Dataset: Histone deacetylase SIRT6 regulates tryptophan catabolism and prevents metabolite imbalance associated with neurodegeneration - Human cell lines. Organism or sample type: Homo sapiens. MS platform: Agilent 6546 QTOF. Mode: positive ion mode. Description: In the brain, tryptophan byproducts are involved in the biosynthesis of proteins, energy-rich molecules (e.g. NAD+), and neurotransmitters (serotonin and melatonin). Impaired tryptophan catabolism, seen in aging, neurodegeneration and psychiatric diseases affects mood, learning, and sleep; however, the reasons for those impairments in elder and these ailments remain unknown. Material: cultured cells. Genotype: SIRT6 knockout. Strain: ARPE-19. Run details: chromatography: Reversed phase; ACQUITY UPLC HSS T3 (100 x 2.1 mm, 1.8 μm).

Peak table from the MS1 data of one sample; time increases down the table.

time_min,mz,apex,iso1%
11.39,283.093,4.9e4,-
11.39,967.481,3.5e4,-
11.39,306.169,3.1e4,-
11.39,758.013,2.3e4,-
11.39,278.138,2.0e4,-
11.39,261.111,2.0e4,-
11.39,157.122,1.9e4,-
11.41,198.185,6.4e4,-
11.41,532.294,2.7e4,76
11.43,941.473,3.7e4,66
11.43,227.200,2.0e4,-
11.43,809.430,1.7e4,-
11.45,798.942,4.1e4,-
11.50,255.158,3.8e4,-
11.50,194.151,3.2e4,-
11.50,311.184,1.7e4,-
11.52,265.141,5.8e4,-
11.52,745.249,1.7e4,-
11.54,184.169,5.1e4,-
11.54,966.979,3.7e4,-
11.54,613.330,3.5e4,29
11.56,223.063,7.1e4,-
11.56,658.237,6.8e4,-
11.56,799.444,2.1e4,-
11.58,797.937,8.3e4,84
11.58,930.482,4.2e4,-
11.58,876.064,2.7e4,-
11.58,808.928,2.0e4,-
11.60,355.245,7.8e4,-
11.60,333.263,3.0e4,-
11.60,645.323,2.2e4,-
11.60,251.172,1.9e4,-
11.62,118.094,3.3e4,-
11.62,967.982,2.1e4,-
11.62,749.676,1.8e4,-
11.64,394.294,1.7e4,-
11.66,251.125,4.8e4,-
11.68,919.993,8.0e4,66
11.68,236.164,1.8e4,-
11.68,409.178,1.8e4,-
11.70,272.186,9.1e4,-
11.70,300.216,7.7e4,-
11.70,249.206,4.6e4,-
11.70,239.164,3.8e4,-
11.73,255.159,1.0e5,-
11.73,61.039,7.9e4,-
11.73,277.140,7.8e4,-
11.73,708.398,1.8e4,-
11.75,214.089,1.3e5,13
11.75,351.213,1.2e5,20
11.75,919.491,8.1e4,-
11.75,172.169,7.2e4,-
11.75,613.664,2.8e4,72
11.75,809.935,1.8e4,-
11.77,455.383,3.3e4,-
11.79,225.148,1.6e4,-
11.81,270.315,7.4e4,-
11.83,695.007,2.9e4,90
11.83,337.234,2.4e4,-
11.85,367.150,3.9e4,-
11.85,389.135,2.8e4,-
11.85,201.184,2.7e4,-
11.85,349.142,1.8e4,-
11.85,199.169,1.7e4,-
11.89,110.008,1.7e4,-
11.91,221.151,2.5e4,-
11.91,933.507,2.3e4,-
11.93,229.119,3.2e4,-
11.96,292.102,5.1e4,-
11.98,304.175,9.7e4,-
11.98,332.206,7.7e4,-
11.98,300.289,6.5e4,-
11.98,113.059,3.5e4,-
12.00,277.179,8.9e4,-
12.00,704.356,1.6e4,40
12.02,251.161,2.9e4,-
12.04,295.187,5.8e4,-
12.04,763.035,4.6e4,18
12.04,137.132,2.9e4,-
12.04,233.151,1.8e4,-
12.06,309.203,6.0e4,-
12.06,454.154,2.6e4,-
12.06,910.485,2.5e4,-
12.08,934.008,2.5e4,-
12.08,893.481,2.4e4,-
12.10,371.325,2.3e4,-
12.12,372.310,5.6e4,-
12.12,762.700,3.8e4,-
12.12,695.674,1.7e4,-
12.14,449.148,4.8e4,27
12.14,466.174,2.2e4,-
12.14,471.130,1.8e4,-
12.16,186.185,4.3e4,-
12.16,446.310,3.8e4,-
12.16,811.950,3.3e4,-
12.19,302.304,1.7e4,-
12.21,910.987,2.6e4,-
12.21,242.284,2.2e4,-
12.23,223.096,1.4e5,-
12.23,245.078,1.2e5,-
12.23,177.054,7.3e4,-
12.23,229.120,2.2e4,-
12.23,659.239,1.9e4,-
12.23,763.702,1.8e4,-
12.25,890.654,4.2e4,59
12.25,920.996,2.4e4,-
12.25,380.255,2.3e4,-
12.27,118.094,3.2e4,-
12.27,892.978,2.8e4,51
12.27,219.137,1.6e4,-
12.27,801.972,1.6e4,-
12.29,256.299,3.1e4,-
12.29,327.007,1.7e4,-
12.29,704.691,1.6e4,-
12.31,763.368,3.0e4,-
12.31,311.184,2.9e4,-
12.31,333.166,2.6e4,-
12.31,911.488,1.8e4,-
12.33,773.944,8.6e4,53
12.33,221.152,3.6e4,-
12.33,209.153,2.8e4,-
12.33,265.188,2.2e4,-
12.33,243.206,2.0e4,-
12.35,228.195,4.1e4,-
12.37,366.139,1.4e5,-
12.37,639.223,3.0e4,-
12.39,204.086,2.3e4,-
12.39,947.952,1.8e4,-
12.42,788.962,7.2e4,-
12.44,789.465,1.3e5,40
12.44,497.332,7.9e4,28
12.44,774.445,7.3e4,30
12.44,515.319,6.5e4,-
12.44,493.337,5.3e4,-
12.44,449.347,3.9e4,-
12.44,237.106,3.6e4,-
12.44,434.311,2.9e4,-
12.44,465.306,2.3e4,-
12.48,89.008,3.7e4,-
12.48,367.142,2.6e4,-
12.48,918.685,1.7e4,-
12.50,329.229,4.3e4,-
12.52,924.501,2.9e4,-
12.52,812.952,1.8e4,-
12.56,437.192,1.1e5,-
12.56,432.237,7.3e4,-
12.58,816.717,2.4e4,-
12.58,579.636,2.2e4,-
12.60,213.148,7.0e4,-
12.60,195.138,4.3e4,-
12.62,925.003,2.9e4,-
12.62,817.387,2.1e4,-
12.62,70.991,2.0e4,-
12.62,801.904,1.6e4,83
12.64,323.146,1.2e5,17
12.64,336.141,6.2e4,-
12.64,359.217,3.9e4,-
12.64,318.190,3.9e4,-
12.64,92.005,3.1e4,-
12.64,346.222,2.7e4,-
12.64,947.451,1.9e4,-
12.67,788.461,1.3e5,-
12.67,300.289,7.8e4,20
12.69,310.234,1.2e5,17
12.69,242.284,2.7e4,-
12.69,817.052,2.6e4,-
12.69,427.313,2.0e4,-
12.71,295.190,5.5e4,-
12.71,92.503,4.5e4,-
12.71,227.211,2.7e4,-
12.73,250.216,9.0e4,22
12.73,291.242,8.1e4,19
12.73,83.085,4.8e4,-
12.73,244.227,4.7e4,-
12.73,121.101,4.4e4,-
12.73,125.096,4.2e4,-
12.73,151.148,3.8e4,-
12.73,109.101,3.6e4,-
12.73,149.132,3.3e4,-
12.73,95.085,2.8e4,-
12.73,249.182,2.8e4,-
12.73,272.258,2.1e4,-
12.73,107.085,2.1e4,-
12.73,125.132,2.0e4,-
12.73,111.116,1.7e4,-
12.75,285.203,1.3e5,-
12.75,241.177,7.9e4,-
12.75,200.201,7.8e4,-
12.75,280.248,4.4e4,-
12.75,308.279,3.9e4,-
12.75,91.039,2.7e4,-
12.75,225.148,2.2e4,-
12.77,706.933,1.6e4,-
12.77,814.966,1.6e4,-
12.79,69.993,3.9e4,-
12.79,812.452,2.9e4,33
12.81,868.951,3.3e4,-
12.83,143.959,2.2e4,-
12.83,925.505,1.9e4,-
12.85,112.018,7.7e4,-
